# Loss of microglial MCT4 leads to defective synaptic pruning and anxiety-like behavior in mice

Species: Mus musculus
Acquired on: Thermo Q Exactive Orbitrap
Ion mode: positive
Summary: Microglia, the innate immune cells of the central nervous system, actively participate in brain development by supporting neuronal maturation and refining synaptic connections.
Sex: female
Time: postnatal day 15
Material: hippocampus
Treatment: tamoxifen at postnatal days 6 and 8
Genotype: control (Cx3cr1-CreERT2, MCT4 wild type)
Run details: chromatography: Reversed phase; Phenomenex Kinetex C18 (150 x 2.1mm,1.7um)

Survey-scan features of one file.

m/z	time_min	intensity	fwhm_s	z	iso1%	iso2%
213.979	4.54	3.3e4	4	-	-	-
131.082	4.54	3.0e4	3	-	-	-
128.046	4.54	3.0e4	5	-	-	-
171.138	4.54	2.8e4	7	-	-	-
303.884	4.54	2.5e4	4	-	-	-
88.953	4.55	4.0e4	27	-	-	-
87.092	4.55	3.8e4	8	-	-	-
122.019	4.55	3.7e4	17	-	-	-
186.118	4.55	3.3e4	4	-	-	-
129.066	4.55	2.7e4	2	-	-	-
113.960	4.55	1.4e5	11	-	-	-
154.985	4.55	1.1e5	3	-	-	-
182.977	4.55	8.1e4	5	-	-	-
83.063	4.55	7.0e4	4	-	-	-
131.970	4.55	5.4e4	5	-	-	-
366.865	4.55	5.1e4	15	-	-	-
112.520	4.55	4.9e4	3	-	-	-
131.979	4.55	4.6e4	4	-	-	-
142.991	4.55	3.9e4	8	-	-	-
112.510	4.55	3.8e4	15	-	-	-
129.091	4.55	3.7e4	29	-	-	-
117.970	4.55	3.5e4	14	-	-	-
227.128	4.55	3.5e4	2	-	-	-
188.458	4.55	3.3e4	5	-	-	-
157.123	4.55	3.3e4	3	-	-	-
132.066	4.55	3.2e4	14	-	-	-
182.996	4.55	3.2e4	7	-	-	-
158.154	4.55	2.9e4	4	-	-	-
151.112	4.55	2.8e4	2	-	-	-
121.101	4.56	4.4e4	36	-	-	-
241.216	4.56	4.0e4	24	-	-	-
206.939	4.56	3.2e4	5	-	-	-
141.994	4.56	2.7e4	3	-	-	-
143.107	4.57	3.4e4	3	-	-	-
85.029	4.57	3.1e4	5	-	-	-
90.009	4.58	1.6e5	3	-	-	-
355.876	4.58	4.9e4	3	-	-	-
222.504	4.58	4.4e4	8	-	-	-
184.486	4.58	3.9e4	10	-	-	-
184.990	4.58	3.9e4	3	-	-	-
72.009	4.58	3.8e4	13	-	-	-
127.112	4.58	3.5e4	37	-	-	-
98.071	4.58	2.5e4	3	-	-	-
141.953	4.59	4.6e4	4	-	-	-
119.957	4.59	2.5e4	2	-	-	-
183.986	4.60	8.5e4	2	-	-	-
72.045	4.60	2.7e4	8	-	-	-
350.058	4.60	2.6e4	4	-	-	-
90.020	4.61	3.8e4	6	-	-	-
199.133	4.61	3.8e4	8	-	-	-
87.055	4.61	3.0e4	3	-	-	-
303.058	4.61	2.9e4	7	-	-	-
93.024	4.61	2.8e4	4	-	-	-
199.076	4.62	3.2e4	8	-	-	-
187.960	4.62	3.1e4	2	-	-	-
165.091	4.62	2.9e4	3	-	-	-
113.970	4.62	2.5e4	2	-	-	-
90.531	4.62	2.3e4	2	-	-	-
112.520	4.63	3.4e4	7	-	-	-
184.990	4.63	3.9e4	12	-	-	-
151.983	4.63	3.4e4	5	-	-	-
184.969	4.63	3.0e4	2	-	-	-
156.995	4.63	3.0e4	3	-	-	-
98.060	4.63	2.2e4	2	-	-	-
97.008	4.64	2.8e4	8	-	-	-
99.516	4.64	2.6e4	6	-	-	-
79.517	4.64	5.0e4	6	-	-	-
141.953	4.64	4.9e4	3	-	-	-
153.128	4.64	4.5e4	37	-	-	-
124.040	4.64	3.8e4	4	-	-	-
125.972	4.64	3.5e4	8	-	-	-
163.940	4.65	3.9e4	13	-	-	-
109.516	4.65	3.6e4	3	-	-	-
151.112	4.65	2.7e4	3	-	-	-
209.154	4.65	2.8e4	3	-	-	-
100.030	4.66	3.3e4	8	-	-	-
94.547	4.67	3.4e4	4	-	-	-
227.128	4.67	3.0e4	3	-	-	-
119.025	4.67	2.9e4	3	-	-	-
180.044	4.67	2.4e4	2	-	-	-
90.009	4.67	1.9e5	7	-	-	-
141.953	4.67	4.7e4	3	-	-	-
231.971	4.67	3.2e4	3	-	-	-
197.154	4.67	3.1e4	3	-	-	-
72.045	4.67	3.1e4	4	-	-	-
87.055	4.67	2.9e4	2	-	-	-
187.133	4.67	2.8e4	4	-	-	-
167.982	4.67	2.7e4	3	-	-	-
70.065	4.67	2.6e4	3	-	-	-
143.107	4.68	3.3e4	19	-	-	-
112.956	4.68	2.8e4	3	-	-	-
100.112	4.68	2.6e4	2	-	-	-
82.019	4.68	5.0e4	11	-	-	-
307.083	4.68	4.7e4	13	-	-	-
133.927	4.68	3.8e4	2	-	-	-
141.051	4.68	3.7e4	6	-	-	-
191.935	4.68	3.6e4	9	-	-	-
67.510	4.68	3.6e4	14	-	-	-
142.991	4.68	3.1e4	6	-	-	-
80.016	4.68	2.8e4	8	-	-	-
127.983	4.68	2.7e4	4	-	-	-
153.956	4.69	3.6e4	10	-	-	-
213.185	4.69	3.2e4	12	-	-	-
119.086	4.69	2.2e4	3	-	-	-
170.958	4.69	5.1e4	25	-	-	-
119.037	4.69	3.8e4	9	-	-	-
235.960	4.69	3.5e4	4	-	-	-
131.969	4.69	3.5e4	7	-	-	-
125.038	4.69	3.3e4	4	-	-	-
130.982	4.69	3.2e4	14	-	-	-
138.991	4.69	3.1e4	5	-	-	-
184.969	4.69	2.9e4	3	-	-	-
158.154	4.69	2.6e4	3	-	-	-
350.058	4.69	2.5e4	3	-	-	-
163.965	4.70	3.4e4	8	-	-	-
106.963	4.70	3.3e4	11	-	-	-
133.979	4.70	2.8e4	2	-	-	-
182.977	4.72	9.4e4	8	-	-	-
182.996	4.72	4.2e4	12	-	-	-
181.084	4.72	3.9e4	22	-	-	-
275.960	4.72	3.8e4	14	-	-	-
131.969	4.72	3.7e4	3	-	-	-
183.138	4.72	3.5e4	13	-	-	-
215.016	4.72	4.4e4	20	-	-	-
355.876	4.72	4.4e4	5	-	-	-
131.082	4.72	4.2e4	3	-	-	-
74.975	4.72	3.6e4	17	-	-	-
180.045	4.72	3.6e4	4	-	-	-
126.028	4.72	3.5e4	3	-	-	-
222.504	4.72	3.5e4	4	-	-	-
264.873	4.72	3.1e4	2	-	-	-
91.529	4.72	2.9e4	3	-	-	-
269.247	4.72	2.5e4	2	-	-	-
90.020	4.73	4.7e4	7	-	-	-
174.977	4.73	2.5e4	4	-	-	-
144.024	4.73	2.5e4	3	-	-	-
100.033	4.73	2.1e5	38	-	-	-
249.970	4.73	3.5e4	9	-	-	-
391.284	4.73	3.2e4	14	-	-	-
112.520	4.74	4.7e4	4	-	-	-
220.891	4.74	4.1e4	20	-	-	-
173.079	4.74	3.9e4	9	-	-	-
94.547	4.74	3.8e4	3	-	-	-
114.074	4.74	3.7e4	3	-	-	-
156.995	4.74	3.4e4	5	-	-	-
186.119	4.74	3.0e4	4	-	-	-
287.980	4.74	3.0e4	5	-	-	-
137.000	4.74	3.0e4	2	-	-	-
536.165	4.74	2.6e4	4	-	-	-
113.960	4.74	1.4e5	9	-	-	-
131.997	4.74	3.7e4	28	-	-	-
142.967	4.74	3.4e4	16	-	-	-
86.006	4.75	3.4e4	11	-	-	-
137.060	4.75	2.9e4	5	-	-	-
110.009	4.76	3.9e4	11	-	-	-
111.055	4.76	3.6e4	15	-	-	-
123.044	4.76	2.5e4	3	-	-	-
183.986	4.76	9.4e4	3	-	-	-
97.040	4.76	3.0e4	6	-	-	-
87.092	4.76	2.7e4	3	-	-	-
114.026	4.76	2.3e4	3	-	-	-
113.036	4.77	5.4e4	6	-	-	-
104.107	4.77	4.8e4	10	-	-	-
80.016	4.77	3.7e4	9	-	-	-
85.029	4.77	3.1e4	7	-	-	-
199.169	4.77	2.8e4	5	-	-	-
133.927	4.77	3.4e4	5	-	-	-
112.520	4.78	4.7e4	7	-	-	-
235.960	4.78	3.6e4	7	-	-	-
98.060	4.78	3.4e4	11	-	-	-
184.969	4.78	3.1e4	12	-	-	-
213.018	4.78	2.5e4	2	-	-	-
109.065	4.78	3.5e4	17	-	-	-
143.963	4.78	3.5e4	7	-	-	-
129.959	4.78	3.4e4	13	-	-	-
197.154	4.78	3.3e4	6	-	-	-
122.019	4.78	3.0e4	3	-	-	-
112.956	4.78	2.8e4	5	-	-	-
190.988	4.78	2.7e4	4	-	-	-
247.965	4.78	2.6e4	3	-	-	-
141.965	4.79	5.6e4	16	-	-	-
131.980	4.79	4.9e4	13	-	-	-
153.139	4.79	3.2e4	4	-	-	-
104.532	4.79	3.1e4	4	-	-	-
303.058	4.79	2.8e4	4	-	-	-
127.982	4.79	2.6e4	6	-	-	-
130.050	4.80	4.6e4	27	-	-	-
159.102	4.80	2.8e4	6	-	-	-
187.960	4.80	2.6e4	4	-	-	-
87.055	4.81	2.7e4	5	-	-	-
113.960	4.81	1.2e5	2	-	-	-
110.016	4.81	1.1e5	13	-	-	-
141.953	4.81	5.0e4	8	-	-	-
130.492	4.81	3.6e4	5	-	-	-
141.979	4.82	3.5e4	3	-	-	-
103.956	4.82	2.7e4	2	-	-	-
119.957	4.82	2.5e4	2	-	-	-
183.138	4.82	2.9e4	2	-	-	-
185.154	4.82	2.3e4	2	-	-	-
199.133	4.84	3.5e4	17	-	-	-
124.039	4.84	5.8e4	12	-	-	-
169.998	4.84	4.7e4	5	-	-	-
131.969	4.84	4.2e4	1	-	-	-
161.974	4.84	4.1e4	15	-	-	-
150.996	4.84	3.8e4	4	-	-	-
139.112	4.84	3.7e4	11	-	-	-
187.133	4.84	3.4e4	9	-	-	-
170.961	4.84	3.3e4	4	-	-	-
125.972	4.84	3.2e4	4	-	-	-
98.961	4.84	3.1e4	10	-	-	-
165.091	4.84	3.1e4	3	-	-	-
119.025	4.84	2.5e4	3	-	-	-
79.517	4.85	5.6e4	7	-	-	-
188.458	4.85	4.0e4	7	-	-	-
100.039	4.85	4.0e4	16	-	-	-
128.971	4.85	3.5e4	7	-	-	-
97.040	4.85	3.2e4	4	-	-	-
91.529	4.85	3.1e4	3	-	-	-
142.991	4.85	3.1e4	7	-	-	-
90.529	4.85	1.0e5	10	-	-	-
131.979	4.85	5.3e4	2	-	-	-
116.966	4.85	4.3e4	26	-	-	-
257.967	4.85	3.3e4	2	-	-	-
174.977	4.85	3.2e4	4	-	-	-
138.991	4.85	3.1e4	3	-	-	-
123.117	4.86	4.4e4	38	-	-	-
184.990	4.86	4.3e4	2	-	-	-
106.992	4.86	4.3e4	28	-	-	-
201.991	4.86	4.0e4	11	-	-	-
121.027	4.86	3.3e4	14	-	-	-
269.921	4.86	3.2e4	8	-	-	-
132.066	4.86	3.1e4	14	-	-	-
151.076	4.86	2.9e4	2	-	-	-
180.045	4.86	4.1e4	5	-	-	-
231.971	4.86	3.6e4	4	-	-	-
287.980	4.86	3.5e4	4	-	-	-
191.935	4.86	2.8e4	9	-	-	-
111.081	4.86	2.8e4	2	-	-	-
113.529	4.86	2.5e4	4	-	-	-
98.509	4.87	1.2e5	4	-	-	-
130.050	4.87	3.2e4	8	-	-	-
391.284	4.88	3.1e4	2	-	-	-
94.521	4.89	4.8e4	23	-	-	-
199.076	4.89	3.3e4	5	-	-	-
154.984	4.90	1.1e5	3	-	-	-
141.953	4.90	5.9e4	7	-	-	-
184.990	4.90	3.8e4	2	-	-	-
189.980	4.90	3.8e4	2	-	-	-
141.051	4.90	3.5e4	9	-	-	-
133.927	4.90	3.3e4	6	-	-	-
100.029	4.90	3.2e4	4	-	-	-
133.101	4.90	3.2e4	3	-	-	-
125.038	4.90	3.1e4	8	-	-	-
131.082	4.90	3.0e4	6	-	-	-
98.523	4.90	2.9e4	3	-	-	-
144.066	4.90	2.5e4	2	-	-	-
113.036	4.90	4.6e4	5	-	-	-
130.492	4.90	3.7e4	4	-	-	-
174.999	4.90	3.3e4	3	-	-	-
167.982	4.90	3.2e4	4	-	-	-
183.138	4.90	3.1e4	6	-	-	-
87.055	4.90	2.8e4	2	-	-	-
234.170	4.90	2.8e4	4	-	-	-
142.991	4.90	2.5e4	2	-	-	-
115.050	4.90	2.4e4	3	-	-	-
112.520	4.91	3.5e4	2	-	-	-
111.541	4.92	2.0e5	10	-	-	-
161.974	4.92	3.4e4	2	-	-	-
303.058	4.92	2.9e4	4	-	-	-
129.053	4.92	2.5e4	5	-	-	-
91.528	4.93	4.2e4	2	-	-	-
110.009	4.93	3.4e4	5	-	-	-
143.963	4.93	3.3e4	4	-	-	-
122.019	4.93	3.0e4	3	-	-	-
339.861	4.93	2.9e4	4	-	-	-
169.009	4.93	2.7e4	2	-	-	-
90.020	4.94	2.8e4	2	-	-	-
135.992	4.94	3.4e4	12	-	-	-
157.029	4.94	2.8e4	3	-	-	-
417.847	4.95	3.7e4	17	-	-	-
225.132	4.95	3.3e4	17	-	-	-
117.970	4.95	3.2e4	4	-	-	-
226.016	4.95	3.1e4	3	-	-	-
206.938	4.95	2.9e4	5	-	-	-
112.520	4.96	5.7e4	4	-	-	-
201.973	4.96	2.8e4	2	-	-	-
110.016	4.96	1.2e5	3	-	-	-
208.944	4.96	3.4e4	3	-	-	-
156.995	4.96	3.0e4	5	-	-	-
269.247	4.96	3.0e4	2	-	-	-
125.038	4.96	2.8e4	2	-	-	-
170.961	4.97	3.2e4	5	-	-	-
272.919	4.97	2.7e4	1	-	-	-
